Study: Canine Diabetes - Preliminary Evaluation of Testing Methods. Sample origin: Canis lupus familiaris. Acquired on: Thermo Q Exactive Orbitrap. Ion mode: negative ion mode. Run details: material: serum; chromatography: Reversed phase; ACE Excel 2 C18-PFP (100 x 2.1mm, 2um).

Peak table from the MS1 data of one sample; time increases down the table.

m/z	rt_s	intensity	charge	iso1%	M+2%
89.0750	217	9.6e4	-	-	-
172.9404	217	2.4e5	1	4	-
89.0767	217	8.0e4	-	-	-
88.9010	218	7.4e4	-	-	-
147.0663	219	7.4e4	-	-	-
100.9879	219	1.3e5	-	-	-
145.0506	220	1.8e5	1	6	-
89.0103	221	2.2e5	-	-	-
92.0066	224	2.0e5	-	-	-
89.0751	226	9.3e4	-	-	-
88.8991	226	7.9e4	-	-	-
142.0509	227	1.5e5	-	-	-
202.1197	228	7.2e4	-	-	-
219.0773	228	1.5e5	1	16	-
89.0099	228	2.6e5	-	-	-
92.0066	228	1.9e5	-	-	-
100.9879	228	1.4e5	-	-	-
100.9879	231	1.4e5	-	-	-
150.9627	232	9.6e4	-	-	-
188.9128	233	2.5e5	-	-	-
92.0066	233	2.0e5	-	-	-
79.9566	234	1.1e5	-	-	-
92.0066	235	1.9e5	-	-	-
72.9925	236	2.7e5	-	-	-
100.9879	236	1.5e5	-	-	-
89.0105	237	2.0e5	-	-	-
278.9800	237	8.1e4	-	-	-
100.9879	237	1.4e5	-	-	-
88.9653	237	2.5e5	-	-	-
93.0076	239	1.1e5	-	-	-
100.9878	239	1.3e5	-	-	-
203.9729	240	7.6e4	-	-	-
191.9852	241	1.6e5	-	-	-
220.9757	241	7.3e4	-	-	-
202.9650	241	2.5e5	-	-	-
506.9215	242	7.4e4	-	-	-
100.9878	242	1.3e5	-	-	-
190.9905	242	5.5e5	-	-	-
202.9413	242	2.2e5	-	-	-
370.9922	242	7.3e4	-	-	-
222.9355	242	1.4e5	-	-	-
204.9805	243	4.6e5	-	-	-
406.9234	243	3.0e5	-	-	-
318.9439	243	2.9e5	1	12	-
222.9913	243	8.2e4	-	-	-
246.9447	243	1.9e5	-	-	-
301.9667	243	1.4e5	-	-	-
109.0287	243	4.2e5	1	10	-
334.9206	243	1.2e5	-	-	-
162.8390	244	4.0e5	-	-	-
160.8420	244	4.0e5	-	-	-
903.6521	244	7.0e4	-	-	-
197.8078	244	4.7e5	-	-	-
79.9567	244	4.2e5	-	-	-
195.8106	244	4.1e5	-	-	-
96.9598	244	3.4e5	-	-	-
250.9866	244	2.7e5	-	-	-
164.8358	244	1.3e5	-	-	-
378.9795	244	4.8e5	1	15	-
255.8223	244	1.2e5	-	-	-
123.0088	244	1.2e5	-	-	-
324.9617	244	8.6e4	-	-	-
199.8047	244	2.5e5	-	-	-
257.8190	244	1.2e5	-	-	-
426.0342	244	7.9e4	-	-	-
108.0209	245	1.8e5	-	-	-
268.9420	245	1.8e5	1	15	-
402.9577	245	8.8e4	-	-	-
210.9676	245	1.7e5	-	-	-
412.9407	245	1.5e5	-	-	-
425.0404	245	1.4e5	-	-	-
206.9962	245	8.1e4	-	-	-
512.9387	245	7.8e4	-	-	-
328.9581	245	7.2e4	-	-	-
100.9878	245	1.5e5	-	-	-
189.9740	245	9.0e4	-	-	-
89.0098	246	2.2e5	-	-	-
362.9340	246	1.8e5	-	-	-
153.0227	246	1.0e5	-	-	-
188.9155	246	2.4e5	-	-	-
89.0748	247	1.0e5	-	-	-
88.8992	247	9.4e4	-	-	-
100.9878	247	1.4e5	-	-	-
92.0066	248	2.2e5	-	-	-
260.0230	248	2.3e5	-	-	-
79.9566	249	3.5e5	-	-	-
89.0096	249	2.4e5	-	-	-
89.0753	250	9.2e4	-	-	-
100.9878	251	1.5e5	-	-	-
88.9655	251	2.3e5	-	-	-
188.0927	252	1.2e5	-	-	-
298.9166	253	2.8e5	-	-	-
72.9925	253	2.7e5	-	-	-
89.0752	255	8.7e4	-	-	-
92.0066	256	2.0e5	-	-	-
79.9565	256	9.1e4	-	-	-
88.9011	259	8.9e4	-	-	-
88.8990	262	1.2e5	-	-	-
186.9648	262	2.1e5	-	-	-
89.0750	262	1.4e5	-	-	-
92.0066	263	2.1e5	-	-	-
216.0876	265	9.5e4	-	-	-
88.9653	266	2.4e5	-	-	-
100.9879	266	1.5e5	-	-	-
92.0066	267	2.0e5	-	-	-
88.8993	270	8.5e4	-	-	-
88.9654	272	2.5e5	-	-	-
418.9027	272	2.0e5	-	-	-
89.0753	273	1.0e5	-	-	-
216.9299	273	1.3e5	-	-	-
196.9205	275	9.9e4	-	-	-
89.0237	276	2.5e5	-	-	-
88.8993	277	7.5e4	-	-	-
92.0066	277	2.0e5	-	-	-
131.0349	280	4.9e5	-	-	-
92.0066	282	2.0e5	-	-	-
262.9355	283	4.5e5	-	-	-
92.0066	285	2.2e5	-	-	-
162.8390	288	2.8e5	-	-	-
240.9104	288	9.0e4	-	-	-
88.9651	289	2.5e5	-	-	-
232.9744	289	1.9e5	-	-	-
164.8360	289	9.9e4	-	-	-
160.8420	289	3.1e5	-	-	-
382.0987	290	2.6e5	-	-	-
100.9879	290	1.5e5	-	-	-
255.8220	290	7.5e4	-	-	-
89.0096	291	2.6e5	-	-	-
257.8190	291	7.6e4	-	-	-
198.9362	292	1.7e5	-	-	-
92.0066	293	2.1e5	-	-	-
117.0557	293	1.3e5	-	-	-
232.0282	295	1.7e5	1	10	-
92.0066	296	1.9e5	-	-	-
240.9277	298	1.2e5	-	-	-
88.8994	298	7.8e4	-	-	-
307.9288	298	8.4e4	-	-	-
92.0066	298	2.1e5	-	-	-
92.0066	299	2.2e5	-	-	-
92.0066	303	2.2e5	-	-	-
100.9879	304	1.5e5	-	-	-
89.0753	304	7.3e4	-	-	-
89.0751	307	1.1e5	-	-	-
88.8990	307	8.4e4	-	-	-
89.0112	308	1.6e5	-	-	-
312.9424	309	3.0e5	-	-	-
90.9920	310	5.9e5	-	-	-
92.0066	311	2.2e5	-	-	-
89.0094	312	2.6e5	-	-	-
93.0076	312	1.0e5	-	-	-
218.9457	313	5.0e5	-	-	-
222.9469	313	9.2e4	-	-	-
89.0095	316	2.7e5	-	-	-
88.9652	317	2.7e5	-	-	-
88.8994	317	7.4e4	-	-	-
89.0750	323	1.1e5	-	-	-
72.9925	323	3.0e5	-	-	-
100.9879	323	1.4e5	-	-	-
134.9938	323	2.6e5	-	-	-
92.0066	324	2.1e5	-	-	-
88.9005	324	8.7e4	-	-	-
89.0097	324	2.5e5	-	-	-
92.0066	327	1.9e5	-	-	-
72.9925	327	2.6e5	-	-	-
88.9650	330	2.5e5	-	-	-
89.0752	330	8.7e4	-	-	-
88.9653	332	2.5e5	-	-	-
88.8992	333	7.9e4	-	-	-
92.0066	334	2.3e5	-	-	-
89.0753	336	8.8e4	-	-	-
93.0076	336	1.0e5	-	-	-
92.0066	338	2.1e5	-	-	-
88.9650	339	2.3e5	-	-	-
89.0107	343	1.8e5	-	-	-
88.9659	345	2.2e5	-	-	-
117.0556	345	4.2e5	-	-	-
92.0066	345	2.2e5	-	-	-
92.0066	348	2.1e5	-	-	-
88.9653	349	2.0e5	-	-	-
92.0066	349	2.1e5	-	-	-
100.9879	349	1.0e5	-	-	-
88.8991	350	8.5e4	-	-	-
89.0748	350	8.3e4	-	-	-
220.0647	350	1.0e5	-	-	-
89.0767	350	7.5e4	-	-	-
92.0250	351	8.7e4	-	-	-
88.9663	351	1.7e5	-	-	-
148.9439	351	7.0e4	-	-	-
92.0250	352	9.6e4	-	-	-
245.1141	352	8.0e4	-	-	-
92.0066	352	2.1e5	-	-	-
89.0100	355	1.9e5	-	-	-
100.9878	355	1.0e5	-	-	-
92.0250	356	1.2e5	-	-	-
92.0250	356	1.2e5	-	-	-
75.0082	357	1.7e5	-	-	-
247.0128	357	8.7e4	-	-	-
185.0430	358	2.3e5	1	9	-
92.0250	358	1.4e5	-	-	-
229.0328	358	8.6e4	-	-	-
